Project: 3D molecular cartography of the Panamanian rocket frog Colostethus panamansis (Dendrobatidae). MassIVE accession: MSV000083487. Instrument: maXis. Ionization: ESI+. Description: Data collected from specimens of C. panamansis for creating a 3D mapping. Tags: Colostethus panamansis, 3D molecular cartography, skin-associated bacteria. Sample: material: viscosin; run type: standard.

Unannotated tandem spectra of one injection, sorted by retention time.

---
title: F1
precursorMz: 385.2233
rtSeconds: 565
m_z: [95.0843, 99.0515, 125.0185, 127.0661, 135.0383, 138.0269, 139.0407, 158.0228, 159.1138, 177.0834, 179.0703, 195.0799, 209.0296, 211.1382, 212.2381, 225.2290, 227.0806, 236.1304, 249.0101, 264.8529, 266.1414, 283.0925, 284.2598, 287.1808, 300.9232, 302.8326, 315.1159, 319.1674, 320.2928, 321.2973, 351.3306, 354.0036, 359.0407, 365.1877, 383.2159, 385.2194]
rel_int: [7, 8, 6, 8, 6, 6, 7, 8, 7, 6, 6, 7, 6, 8, 6, 6, 10, 11, 7, 7, 6, 8, 7, 7, 7, 7, 9, 8, 6, 6, 6, 6, 6, 6, 8, 100]

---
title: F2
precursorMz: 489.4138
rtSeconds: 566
m_z: [103.1218, 426.3411, 427.3426, 444.3499, 445.3474, 446.3529, 489.4083]
rel_int: [2, 5, 2, 100, 28, 6, 48]

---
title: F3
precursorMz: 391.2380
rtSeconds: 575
m_z: [106.9538, 115.0792, 147.1155, 148.9966, 149.0226, 149.0478, 161.1368, 167.0530, 168.9800, 180.0700, 184.9910, 206.8806, 207.0333, 208.0350, 209.0709, 220.0615, 223.0586, 225.0429, 226.0429, 227.0499, 227.1026, 240.1629, 243.0483, 253.0281, 259.1470, 270.1348, 281.0445, 283.0413, 286.1964, 292.2569, 299.0624, 299.0789, 301.0511, 313.9390, 333.1411, 389.1936]
rel_int: [8, 9, 9, 10, 13, 16, 9, 10, 9, 8, 12, 9, 25, 13, 9, 9, 24, 100, 20, 14, 8, 12, 14, 8, 9, 9, 20, 13, 12, 8, 10, 16, 13, 8, 9, 9]

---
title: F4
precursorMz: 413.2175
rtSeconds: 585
m_z: [109.0688, 111.0425, 115.0809, 140.9611, 142.0116, 144.9787, 152.0144, 185.1315, 208.1458, 209.1080, 225.0403, 225.1378, 235.8985, 245.0757, 248.0279, 253.1449, 258.0463, 273.0654, 279.0184, 283.0638, 285.7669, 288.0182, 290.9665, 298.9521, 300.0645, 301.0756, 307.0964, 310.3059, 317.0861, 338.9311, 347.1736, 353.9715, 363.0226, 378.9306, 411.0970, 413.2132]
rel_int: [6, 5, 5, 6, 5, 5, 6, 5, 5, 5, 11, 5, 5, 5, 5, 5, 5, 7, 7, 7, 5, 5, 5, 5, 7, 6, 6, 8, 5, 8, 5, 8, 5, 5, 5, 100]

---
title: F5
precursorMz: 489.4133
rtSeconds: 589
m_z: [133.0631, 135.0797, 136.0856, 147.0482, 171.0989, 173.0615, 173.0963, 191.1049, 209.1163, 263.0650, 341.1694, 368.2931, 369.3013, 426.3406, 427.3425, 444.3504, 445.3507, 446.3583, 471.3966]
rel_int: [3, 30, 4, 3, 3, 3, 14, 4, 16, 2, 2, 2, 2, 8, 6, 100, 28, 5, 4]

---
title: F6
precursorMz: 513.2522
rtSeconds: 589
m_z: [95.0845, 133.0935, 137.0414, 138.0551, 144.0097, 145.0994, 168.0638, 191.1852, 198.0880, 206.9000, 235.1234, 239.1544, 265.2029, 270.2808, 272.9636, 281.1369, 282.1528, 295.1827, 297.0288, 303.1035, 315.0371, 320.2059, 321.1931, 338.2041, 339.2146, 354.0503, 376.2252, 394.2401, 395.2434, 412.2548, 413.2449, 439.2138, 467.2881, 502.0327, 511.2156, 511.3046]
rel_int: [30, 33, 40, 76, 30, 48, 32, 30, 36, 30, 41, 34, 48, 30, 31, 44, 39, 36, 48, 33, 36, 33, 35, 64, 33, 32, 33, 95, 64, 34, 41, 30, 33, 36, 100, 46]

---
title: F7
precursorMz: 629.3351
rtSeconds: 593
m_z: [115.0729, 117.0642, 121.0996, 125.0145, 125.0592, 127.1046, 129.9718, 182.1011, 204.0608, 209.1177, 210.1202, 237.1013, 238.1092, 245.1134, 249.1122, 255.0273, 277.2526, 280.1818, 281.1799, 282.2792, 288.9952, 296.0907, 298.0812, 300.9417, 333.1993, 335.2119, 357.0607, 359.0403, 359.1319, 384.8942, 387.2079, 461.2078, 565.4128, 624.0020, 627.3860, 629.3289]
rel_int: [7, 4, 5, 4, 5, 4, 4, 5, 4, 5, 4, 8, 4, 5, 4, 4, 5, 4, 4, 4, 4, 4, 4, 5, 4, 6, 7, 4, 4, 6, 4, 4, 4, 4, 12, 100]

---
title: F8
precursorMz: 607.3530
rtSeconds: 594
m_z: [97.0683, 115.0763, 127.0294, 133.0621, 135.0794, 154.0652, 165.0965, 171.1036, 173.0965, 175.1143, 189.0549, 191.1075, 209.1147, 210.1182, 211.1380, 267.1236, 291.1862, 293.1718, 293.2049, 295.1937, 319.1367, 321.2373, 323.1552, 333.2095, 335.2272, 339.1779, 368.1055, 421.2499, 455.2451, 473.2587, 476.0069, 585.7328, 589.3442, 590.3410, 605.3436, 607.3602]
rel_int: [6, 8, 3, 5, 37, 4, 3, 12, 20, 5, 4, 15, 100, 18, 4, 4, 8, 3, 5, 5, 3, 7, 3, 3, 4, 4, 4, 4, 4, 4, 4, 3, 5, 6, 4, 5]

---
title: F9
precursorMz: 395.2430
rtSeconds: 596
m_z: [120.0792, 129.0117, 138.0545, 151.1143, 157.0081, 162.9188, 163.9721, 167.0014, 189.0486, 193.0871, 197.1236, 199.8594, 209.1182, 210.1514, 221.1074, 225.0290, 225.0612, 235.1536, 238.1608, 251.1182, 259.1701, 265.0050, 266.1647, 268.9695, 297.0374, 318.2799, 319.2644, 324.9512, 335.2232, 336.2889, 351.0515, 353.0541, 363.3420, 377.0117, 393.2287, 395.2388]
rel_int: [3, 3, 3, 3, 3, 3, 3, 4, 3, 3, 3, 3, 4, 3, 3, 4, 3, 4, 3, 3, 4, 3, 3, 3, 3, 15, 3, 3, 3, 3, 6, 4, 8, 3, 3, 100]

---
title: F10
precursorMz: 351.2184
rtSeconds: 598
m_z: [110.0865, 121.1041, 130.9818, 131.0843, 161.0259, 167.0673, 169.0174, 207.0284, 209.1206, 211.1011, 214.0863, 215.1844, 219.1385, 233.1115, 242.9772, 250.2577, 251.1232, 263.1215, 264.1736, 277.1722, 278.2817, 279.2869, 291.1660, 293.1301, 297.1352, 297.1859, 304.2975, 305.3057, 307.8841, 308.3266, 333.2083, 336.3221, 349.1659, 349.1929, 349.3248, 349.3622]
rel_int: [6, 7, 6, 8, 6, 6, 6, 8, 5, 8, 7, 6, 11, 6, 7, 6, 6, 5, 6, 6, 100, 28, 12, 6, 8, 7, 17, 12, 6, 8, 9, 14, 15, 23, 8, 11]

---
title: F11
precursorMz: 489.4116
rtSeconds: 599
m_z: [99.0664, 116.9695, 133.0296, 151.0568, 193.0823, 201.0621, 203.0486, 205.0424, 223.0593, 225.0487, 247.1281, 249.1426, 263.0589, 281.2176, 293.0318, 293.1800, 296.9699, 308.3368, 322.3386, 325.0132, 326.9661, 329.2913, 368.2990, 369.2815, 387.2971, 426.3341, 427.2454, 427.3423, 428.3522, 444.3483, 445.3551, 446.3491, 471.4061, 472.4028, 487.1084, 489.4081]
rel_int: [4, 3, 4, 3, 4, 3, 4, 4, 3, 4, 4, 5, 7, 3, 4, 5, 4, 3, 3, 4, 4, 3, 5, 6, 6, 12, 5, 5, 6, 100, 43, 14, 9, 5, 5, 45]

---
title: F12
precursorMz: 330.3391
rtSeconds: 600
m_z: [95.0856, 97.0658, 102.0902, 103.0603, 105.0702, 106.0868, 107.0875, 121.1006, 126.9835, 135.0775, 147.1185, 149.1407, 161.9924, 173.0135, 207.0298, 208.0302, 219.0826, 223.0639, 223.1667, 225.0436, 226.0491, 227.0213, 247.1191, 265.0220, 266.9995, 278.9676, 279.2995, 281.0503, 282.0499, 283.0286, 299.0641, 300.0673, 310.3110, 312.3245, 313.3282, 330.3360]
rel_int: [2, 2, 5, 2, 6, 8, 3, 3, 3, 3, 2, 2, 2, 4, 28, 7, 2, 36, 3, 60, 8, 4, 2, 4, 2, 3, 3, 14, 4, 5, 20, 3, 3, 12, 3, 100]

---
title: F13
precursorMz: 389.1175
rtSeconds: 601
m_z: [105.0715, 119.0795, 123.9712, 131.0865, 137.0111, 149.1328, 151.0225, 156.9781, 168.9980, 171.0101, 183.9791, 184.0295, 204.1349, 207.0322, 209.0091, 219.1046, 223.0629, 225.0422, 226.0417, 227.0414, 259.1285, 265.0143, 266.1069, 270.1071, 281.0512, 283.0306, 285.0044, 297.1244, 297.9737, 299.0627, 300.0595, 302.9112, 303.0273, 303.9225, 354.8600, 373.0177]
rel_int: [4, 4, 5, 5, 5, 5, 6, 5, 5, 5, 4, 5, 4, 32, 7, 5, 40, 100, 19, 12, 4, 9, 4, 4, 12, 7, 8, 4, 5, 61, 14, 4, 5, 4, 4, 4]

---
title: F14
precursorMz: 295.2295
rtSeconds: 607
m_z: [95.0489, 95.0804, 109.1013, 111.0825, 113.0616, 116.9720, 119.0858, 133.0990, 137.0737, 137.0938, 139.0948, 145.1029, 152.9915, 161.1003, 163.1486, 165.0244, 171.0783, 179.0309, 191.1026, 207.0322, 211.1787, 225.0430, 231.1336, 239.2190, 248.9906, 265.0192, 266.0147, 267.0012, 268.0034, 277.2137, 281.0506, 282.0533, 283.0297, 283.1248, 284.0298, 293.2941]
rel_int: [7, 14, 6, 7, 5, 5, 9, 5, 5, 9, 5, 7, 5, 5, 6, 5, 5, 5, 5, 14, 5, 27, 5, 6, 26, 48, 8, 43, 6, 5, 96, 16, 100, 5, 22, 41]

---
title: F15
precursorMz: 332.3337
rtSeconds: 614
m_z: [103.0227, 119.0832, 135.1155, 157.1376, 200.8542, 207.0324, 208.0309, 209.0104, 223.0618, 224.0655, 225.0429, 226.0430, 227.0370, 240.2717, 241.2688, 242.2806, 249.2194, 265.0182, 266.0190, 267.0008, 277.2102, 281.0518, 282.0469, 283.0338, 284.0282, 285.0249, 287.1948, 299.0610, 300.0616, 301.0606, 330.3182, 332.3342]
rel_int: [3, 4, 2, 3, 2, 45, 12, 10, 44, 8, 100, 23, 20, 18, 4, 2, 2, 6, 2, 2, 2, 23, 3, 2, 2, 3, 2, 26, 13, 2, 2, 18]

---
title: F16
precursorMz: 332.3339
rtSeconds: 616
m_z: [95.0833, 105.0724, 107.0847, 109.1021, 111.1165, 119.0868, 121.0661, 121.1022, 123.0791, 124.0795, 127.1081, 137.0921, 137.1288, 149.0424, 153.0871, 190.9990, 207.0310, 208.0278, 209.0135, 209.1496, 223.0634, 224.0698, 225.0419, 226.0436, 227.0394, 240.2659, 261.1165, 265.0195, 281.0522, 282.0540, 283.0361, 299.0617, 300.0591, 301.0639, 330.3168, 332.3326]
rel_int: [4, 3, 8, 4, 4, 6, 3, 6, 4, 3, 4, 4, 3, 3, 3, 3, 39, 6, 6, 3, 53, 4, 100, 18, 10, 4, 4, 4, 16, 9, 3, 22, 7, 3, 3, 7]

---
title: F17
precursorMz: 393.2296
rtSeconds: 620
m_z: [97.0966, 107.0782, 117.0298, 126.9846, 145.0654, 149.0275, 149.0403, 150.0477, 165.0558, 207.0311, 209.0241, 215.0096, 224.9698, 225.0443, 225.1422, 226.0537, 227.0414, 251.1250, 285.0272, 285.0807, 288.1614, 291.1961, 299.0631, 301.0680, 309.1331, 319.2479, 320.2305, 337.0679, 347.2150, 351.0577, 352.0544, 353.0629, 375.2026, 391.1721, 391.2089, 393.2239]
rel_int: [3, 3, 3, 3, 3, 5, 5, 3, 3, 4, 5, 3, 3, 14, 3, 8, 11, 3, 7, 4, 3, 4, 3, 7, 3, 3, 3, 3, 3, 30, 8, 5, 3, 4, 6, 100]

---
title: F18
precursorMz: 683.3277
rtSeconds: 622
m_z: [125.0206, 151.0706, 173.0937, 195.0984, 225.1132, 253.1759, 279.1294, 281.1705, 284.0926, 291.1924, 305.2157, 308.2064, 309.2043, 333.2101, 334.1695, 335.2214, 336.2174, 337.0739, 337.2431, 339.1876, 350.1526, 351.2098, 353.2256, 354.2339, 367.1913, 369.2208, 370.2312, 411.1084, 425.0617, 426.0678, 437.2014, 438.1929, 495.2821, 603.0637, 681.3002, 681.4398]
rel_int: [69, 49, 26, 25, 29, 33, 27, 26, 25, 26, 29, 28, 35, 40, 26, 99, 61, 46, 100, 31, 27, 50, 67, 29, 26, 27, 34, 35, 72, 30, 49, 35, 25, 26, 26, 47]

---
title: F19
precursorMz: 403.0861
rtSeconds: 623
m_z: [107.0879, 121.0980, 152.0612, 153.0647, 169.0673, 173.0612, 173.0895, 184.0333, 185.0375, 185.0590, 207.0272, 215.0884, 223.0625, 225.0433, 228.0984, 229.0983, 230.1048, 260.0618, 261.0708, 262.0735, 265.0694, 277.0623, 278.0760, 279.0800, 281.0544, 292.0302, 293.0611, 293.2045, 294.0663, 299.0573, 309.0454, 310.0655, 311.0606, 312.0633, 326.0403, 403.0843]
rel_int: [8, 6, 100, 14, 15, 7, 7, 12, 11, 12, 20, 9, 33, 55, 7, 10, 14, 7, 55, 7, 9, 14, 22, 11, 20, 10, 45, 7, 16, 21, 8, 61, 9, 7, 19, 39]

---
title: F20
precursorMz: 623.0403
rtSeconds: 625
m_z: [269.9323, 274.9299, 287.9474, 289.9402, 290.9256, 291.9350, 309.9493, 311.9455, 329.9562, 331.9541, 333.9453, 351.9619, 352.9469, 353.9570, 393.9695, 395.9642, 411.9841, 413.9749, 415.9737, 455.9850, 457.9799, 475.9936, 477.9888, 478.9896, 540.0057, 541.0103, 558.0147, 559.0182, 621.4194, 623.0312]
rel_int: [4, 4, 4, 5, 4, 5, 4, 5, 4, 13, 5, 10, 4, 5, 20, 5, 4, 13, 12, 17, 5, 22, 34, 4, 97, 12, 33, 5, 96, 100]

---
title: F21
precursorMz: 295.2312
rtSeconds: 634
m_z: [95.0874, 97.0654, 115.9584, 119.0835, 127.0721, 145.0240, 161.0271, 183.1319, 207.0352, 208.0381, 209.0129, 221.0917, 221.1899, 223.1322, 225.0433, 226.0406, 227.0205, 229.0027, 235.1448, 235.1662, 237.2138, 247.0185, 248.9858, 249.1613, 249.9893, 261.1880, 265.0193, 265.1225, 266.0198, 266.9966, 268.0031, 269.9805, 281.0489, 282.0525, 283.0299, 284.0330]
rel_int: [5, 5, 3, 2, 3, 3, 3, 3, 8, 3, 3, 3, 3, 2, 33, 4, 3, 6, 3, 4, 3, 2, 46, 5, 7, 2, 58, 3, 23, 44, 10, 2, 100, 11, 66, 12]

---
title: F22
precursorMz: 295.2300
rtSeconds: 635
m_z: [101.0728, 109.0645, 109.1017, 121.0995, 123.0443, 125.0598, 134.0625, 136.9882, 149.1023, 191.0006, 192.9829, 207.0313, 207.1324, 208.0286, 209.0098, 213.0178, 221.1804, 225.0412, 226.0426, 227.0160, 248.9886, 249.1488, 249.9852, 257.1817, 265.0197, 266.0163, 266.9978, 267.9942, 276.1949, 277.1365, 279.2256, 281.0502, 282.0506, 283.0304, 284.0285, 293.2126]
rel_int: [3, 5, 5, 6, 3, 3, 3, 3, 3, 8, 4, 19, 3, 10, 4, 5, 6, 27, 4, 4, 35, 4, 8, 3, 72, 8, 53, 9, 3, 4, 5, 87, 22, 100, 11, 3]

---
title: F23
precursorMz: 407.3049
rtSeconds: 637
m_z: [119.0023, 137.0055, 149.0436, 153.0045, 155.0178, 156.9616, 167.0534, 168.0529, 169.0360, 171.0148, 173.0102, 174.9688, 177.1275, 206.1243, 207.0318, 207.1324, 208.0312, 209.0078, 209.0345, 223.0629, 224.0635, 224.1309, 225.0428, 226.0422, 227.0367, 265.0186, 281.0517, 282.0538, 283.1430, 285.0113, 295.0506, 299.0597, 300.0587, 301.0643, 405.2262, 407.3004]
rel_int: [5, 24, 17, 19, 13, 4, 5, 5, 5, 33, 7, 6, 5, 4, 47, 5, 10, 4, 8, 68, 21, 4, 100, 27, 12, 6, 16, 10, 4, 6, 4, 52, 6, 7, 6, 7]

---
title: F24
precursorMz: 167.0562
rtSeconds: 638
m_z: [115.0039, 120.9724, 122.0857, 133.0125, 139.9799, 149.0356, 149.0520, 149.0656, 151.0237, 151.1380, 152.0271, 152.0727, 153.0261]
rel_int: [14, 9, 8, 100, 5, 6, 7, 7, 64, 7, 28, 6, 11]

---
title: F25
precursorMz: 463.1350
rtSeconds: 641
m_z: [115.0742, 118.0858, 151.9817, 183.9161, 187.0387, 193.0185, 194.0140, 207.0312, 209.0116, 211.0271, 212.0275, 219.9940, 223.0604, 224.0621, 225.0445, 226.0457, 227.0225, 228.0206, 231.2089, 235.0866, 264.1335, 265.0125, 266.9964, 276.0701, 281.0484, 282.0657, 283.0367, 285.0102, 287.0643, 299.0610, 300.0581, 301.0649, 345.0219, 355.0667, 460.3242, 461.4326]
rel_int: [7, 8, 6, 7, 6, 29, 6, 59, 18, 20, 8, 7, 39, 7, 82, 26, 45, 10, 10, 7, 8, 8, 12, 7, 97, 17, 14, 17, 6, 100, 50, 12, 6, 6, 7, 7]

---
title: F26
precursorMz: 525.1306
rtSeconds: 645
m_z: [119.0500, 123.0432, 137.0926, 149.0345, 195.1017, 198.9611, 209.0808, 211.1324, 226.1175, 229.0531, 251.1259, 253.1760, 258.9414, 261.1742, 269.0680, 270.3353, 285.1213, 291.0012, 292.1281, 319.2276, 321.2443, 329.2594, 341.1402, 346.1083, 378.2821, 386.9620, 423.2319, 439.0931, 439.8308, 453.1935, 458.2314, 473.4090, 480.7348, 509.3179, 523.1425, 525.1245]
rel_int: [7, 6, 5, 5, 5, 5, 6, 5, 5, 6, 8, 7, 5, 6, 7, 6, 7, 5, 7, 11, 6, 5, 5, 6, 6, 6, 5, 5, 5, 5, 5, 5, 6, 6, 9, 100]

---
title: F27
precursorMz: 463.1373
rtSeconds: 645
m_z: [147.0573, 149.0064, 151.0383, 167.0537, 174.9765, 193.0168, 194.0182, 195.0109, 207.0364, 209.0072, 211.0258, 212.0241, 223.0617, 224.0677, 225.0428, 226.0463, 227.0204, 228.0226, 229.0017, 249.1917, 250.0977, 265.0186, 266.9983, 281.0490, 282.0601, 283.0530, 285.0111, 297.0773, 299.0615, 300.0605, 301.0695, 355.0732, 356.0696, 361.0959, 418.1847, 461.2239]
rel_int: [7, 5, 5, 10, 6, 12, 7, 7, 25, 15, 35, 7, 42, 17, 96, 17, 33, 15, 11, 5, 6, 10, 17, 57, 11, 11, 31, 7, 100, 10, 8, 8, 10, 5, 7, 7]

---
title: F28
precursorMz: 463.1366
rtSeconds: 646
m_z: [130.9163, 139.0327, 164.0838, 167.0574, 186.7925, 193.0158, 207.0334, 208.0349, 209.0119, 211.0296, 223.0641, 224.0598, 225.0434, 226.0386, 227.0232, 228.0336, 229.0262, 230.0361, 236.1424, 265.0255, 266.9955, 269.0110, 281.0511, 282.0533, 283.0377, 284.0369, 285.0076, 286.0134, 299.0627, 300.0622, 301.0600, 321.2613, 324.9816, 355.0708, 357.0594, 425.0870]
rel_int: [6, 5, 6, 11, 8, 27, 39, 14, 27, 6, 73, 11, 100, 11, 47, 10, 6, 5, 8, 6, 25, 7, 70, 14, 6, 6, 10, 8, 98, 27, 15, 6, 6, 10, 12, 7]

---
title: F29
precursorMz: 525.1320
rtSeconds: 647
m_z: [111.0416, 115.0352, 124.0860, 128.0968, 142.0992, 156.9588, 184.9935, 193.0783, 193.1192, 205.0770, 221.0253, 230.9788, 233.1144, 253.0974, 270.8662, 280.1892, 291.2036, 295.1841, 307.1159, 321.2348, 323.1952, 337.1360, 353.0524, 387.6668, 420.1563, 427.0790, 439.0931, 441.8167, 467.8228, 485.0455, 502.1416, 505.2873, 522.3345, 523.1530, 523.2526, 523.3184]
rel_int: [44, 58, 43, 47, 43, 41, 40, 41, 56, 85, 41, 40, 46, 57, 45, 48, 51, 41, 46, 45, 41, 47, 41, 43, 51, 56, 100, 43, 62, 42, 61, 42, 54, 60, 50, 47]

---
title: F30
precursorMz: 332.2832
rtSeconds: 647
m_z: [95.0870, 96.9954, 97.0653, 108.0897, 109.1005, 117.0699, 133.0906, 135.0425, 135.1171, 136.0121, 149.0588, 179.1356, 182.0754, 187.1342, 189.1261, 191.1761, 203.0447, 207.0315, 208.0335, 223.0615, 224.0637, 224.1672, 225.0120, 225.0436, 226.0424, 227.0362, 229.1069, 237.1832, 265.0188, 281.0510, 282.0500, 283.0342, 296.2349, 299.0624, 300.0676, 301.0676]
rel_int: [9, 4, 5, 5, 4, 4, 4, 3, 4, 3, 4, 4, 3, 3, 3, 5, 3, 48, 13, 65, 18, 4, 5, 100, 28, 18, 4, 3, 10, 15, 4, 9, 7, 28, 12, 7]

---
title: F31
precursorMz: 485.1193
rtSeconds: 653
m_z: [119.0571, 159.0124, 171.1227, 180.1549, 192.9832, 199.0948, 210.0384, 214.9877, 223.0651, 225.0630, 226.0488, 227.0361, 267.0175, 268.1265, 277.0341, 277.0681, 281.0603, 283.0406, 284.0560, 295.0412, 299.0581, 300.0648, 301.0529, 302.0605, 314.1952, 324.9938, 343.0042, 351.0521, 352.0540, 357.0583, 358.0627, 361.0105, 425.0755, 465.3342, 483.1109, 485.1141]
rel_int: [11, 9, 8, 8, 9, 16, 8, 14, 15, 32, 16, 16, 12, 9, 9, 8, 11, 20, 8, 9, 29, 19, 20, 10, 11, 9, 8, 39, 13, 9, 11, 8, 27, 9, 9, 100]

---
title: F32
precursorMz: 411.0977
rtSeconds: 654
m_z: [112.0780, 113.0596, 116.9856, 139.0045, 145.0750, 158.9792, 159.0104, 161.1359, 173.0126, 174.9723, 189.0059, 190.1693, 192.0765, 193.9805, 209.0376, 210.1139, 217.0970, 220.1264, 225.0448, 226.0451, 227.0423, 229.0463, 235.1674, 246.9331, 251.0896, 263.1654, 275.8416, 282.3300, 300.0613, 301.0515, 306.1409, 329.2626, 342.9970, 364.2181, 409.2860, 411.0956]
rel_int: [8, 7, 6, 9, 7, 15, 8, 7, 14, 17, 6, 8, 9, 10, 7, 17, 8, 7, 20, 11, 26, 8, 7, 7, 7, 8, 7, 7, 11, 17, 7, 7, 8, 6, 10, 100]

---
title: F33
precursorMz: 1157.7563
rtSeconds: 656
m_z: [101.0677, 212.1002, 233.1455, 284.2184, 311.1657, 312.1668, 314.2009, 383.2255, 401.2383, 412.2858, 413.2826, 442.2606, 495.3158, 496.3064, 511.2817, 513.3278, 546.3546, 594.3889, 595.3882, 596.3910, 612.3999, 613.4002, 707.4594, 725.4792, 726.4824, 727.4988, 794.4983, 795.5128, 812.5040, 907.5900, 908.5883, 925.6027, 926.5920, 995.6183, 1012.6135, 1013.6422]
rel_int: [14, 20, 8, 11, 9, 8, 8, 9, 8, 23, 8, 8, 36, 9, 7, 32, 16, 100, 36, 12, 69, 23, 11, 98, 26, 9, 23, 20, 23, 62, 26, 13, 8, 8, 21, 12]

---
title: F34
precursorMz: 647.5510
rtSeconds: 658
m_z: [124.9739, 125.0170, 125.9689, 137.0520, 140.9659, 142.9814, 156.9585, 158.9753, 159.9756, 160.9737, 174.9697, 211.0457, 221.1084, 263.1961, 319.2247, 321.2343, 333.1956, 333.2389, 334.2026, 335.2183, 336.2191, 337.2360, 347.2078, 349.1938, 349.2307, 351.2134, 353.2336, 361.2236, 371.2506, 377.2583, 395.2638, 396.2710, 593.3306, 644.5211, 645.5377, 647.5438]
rel_int: [48, 17, 20, 13, 72, 28, 26, 38, 16, 14, 61, 18, 17, 20, 76, 33, 31, 17, 16, 100, 23, 76, 14, 19, 21, 35, 17, 14, 14, 21, 90, 23, 13, 14, 18, 71]

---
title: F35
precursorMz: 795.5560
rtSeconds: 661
m_z: [115.0711, 117.0828, 123.1189, 131.0851, 147.0573, 153.0902, 161.1373, 163.0524, 164.0325, 165.0909, 173.0023, 175.0582, 175.1151, 240.2229, 331.1249, 337.1932, 353.2260, 385.1125, 427.1155, 469.1705, 479.2788, 481.2494, 483.3389, 497.3099, 523.2286, 576.9965, 602.5887, 649.5899, 705.3460, 706.3511, 781.5819, 791.5767, 792.1771, 792.4578, 793.1720, 793.3958]
rel_int: [28, 33, 33, 29, 27, 26, 27, 28, 32, 28, 27, 27, 28, 28, 27, 48, 32, 27, 29, 27, 27, 26, 32, 44, 26, 26, 31, 31, 100, 37, 30, 28, 38, 42, 27, 28]

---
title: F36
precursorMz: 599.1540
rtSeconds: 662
m_z: [109.1026, 111.0676, 119.1209, 136.9862, 146.9981, 147.1104, 153.0955, 177.1254, 179.0697, 183.1082, 195.0991, 219.1305, 225.1152, 249.1032, 250.9694, 276.2695, 305.1280, 309.1475, 317.1972, 317.2205, 319.2260, 321.2420, 329.1068, 331.2288, 339.2493, 353.0515, 400.9802, 427.3522, 501.3125, 513.1025, 534.2770, 551.3509, 565.0744, 570.3033, 588.3302, 597.1730]
rel_int: [25, 19, 24, 20, 19, 19, 35, 22, 19, 17, 19, 20, 26, 17, 17, 27, 19, 20, 19, 17, 100, 38, 20, 18, 20, 26, 17, 23, 26, 26, 18, 18, 18, 18, 18, 38]

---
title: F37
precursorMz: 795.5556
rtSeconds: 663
m_z: [149.0448, 166.0827, 183.1764, 189.1664, 199.1403, 214.1740, 217.1391, 223.0695, 223.1015, 228.1478, 230.0244, 249.0537, 266.9688, 277.2185, 289.9437, 291.1939, 297.1945, 302.2063, 329.1629, 335.1447, 337.1269, 337.1987, 381.0643, 387.1264, 390.9255, 394.2031, 421.2252, 422.1343, 422.2262, 467.2860, 733.9540, 757.5397, 758.4607, 759.5793, 762.3464, 793.5325]
rel_int: [14, 12, 11, 11, 12, 10, 12, 13, 12, 13, 11, 11, 11, 15, 11, 18, 11, 11, 11, 13, 12, 13, 11, 12, 11, 14, 13, 10, 12, 20, 15, 12, 16, 13, 10, 100]

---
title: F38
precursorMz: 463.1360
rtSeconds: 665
m_z: [141.0988, 149.0403, 167.0543, 193.0161, 194.0153, 207.0307, 208.0309, 209.0119, 211.0275, 212.0250, 223.0619, 224.0627, 224.1324, 225.0419, 226.0428, 227.0212, 228.0180, 228.9999, 247.0095, 266.0227, 267.0113, 267.9929, 281.0507, 282.0543, 283.0430, 284.0424, 285.0053, 286.0151, 287.0155, 299.0627, 300.0620, 301.0573, 341.0177, 355.0652, 359.0223, 418.1830]
rel_int: [3, 8, 4, 17, 6, 35, 7, 6, 11, 4, 41, 15, 4, 95, 21, 25, 4, 4, 3, 5, 3, 5, 51, 22, 8, 3, 15, 4, 4, 100, 21, 12, 3, 6, 3, 4]

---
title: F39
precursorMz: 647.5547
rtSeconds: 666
m_z: [124.9703, 140.9662, 141.9657, 149.0601, 156.9589, 158.9738, 160.9800, 174.9711, 175.9653, 176.9678, 179.0987, 193.1132, 235.1310, 235.1610, 249.1894, 319.2225, 321.2370, 322.2397, 333.2040, 333.2508, 335.1625, 335.2195, 336.2206, 337.2323, 349.2244, 349.2715, 351.2154, 377.2530, 378.2429, 395.2632, 396.2704, 412.2518, 586.4404, 629.5466, 645.3911, 645.5297]
rel_int: [22, 38, 8, 9, 14, 28, 8, 100, 10, 10, 12, 8, 11, 11, 10, 21, 25, 10, 30, 12, 11, 69, 23, 39, 14, 9, 15, 21, 12, 73, 31, 9, 8, 14, 9, 8]

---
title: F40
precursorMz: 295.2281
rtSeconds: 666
m_z: [95.0540, 95.0885, 97.0636, 107.0878, 109.0640, 109.1007, 119.0849, 125.0731, 131.0855, 133.1042, 135.1208, 137.1278, 141.1014, 147.0810, 165.1721, 167.1402, 203.1773, 207.0347, 215.0906, 221.1913, 222.1624, 225.0399, 234.0737, 237.2187, 248.9865, 249.1584, 259.2066, 265.0192, 266.0360, 267.0017, 279.2336, 281.0504, 283.0292, 284.0318, 293.2128, 295.2240]
rel_int: [7, 18, 7, 7, 11, 30, 8, 7, 10, 10, 14, 8, 8, 7, 7, 8, 8, 13, 7, 24, 9, 21, 7, 15, 32, 16, 7, 61, 7, 53, 30, 70, 100, 20, 12, 12]
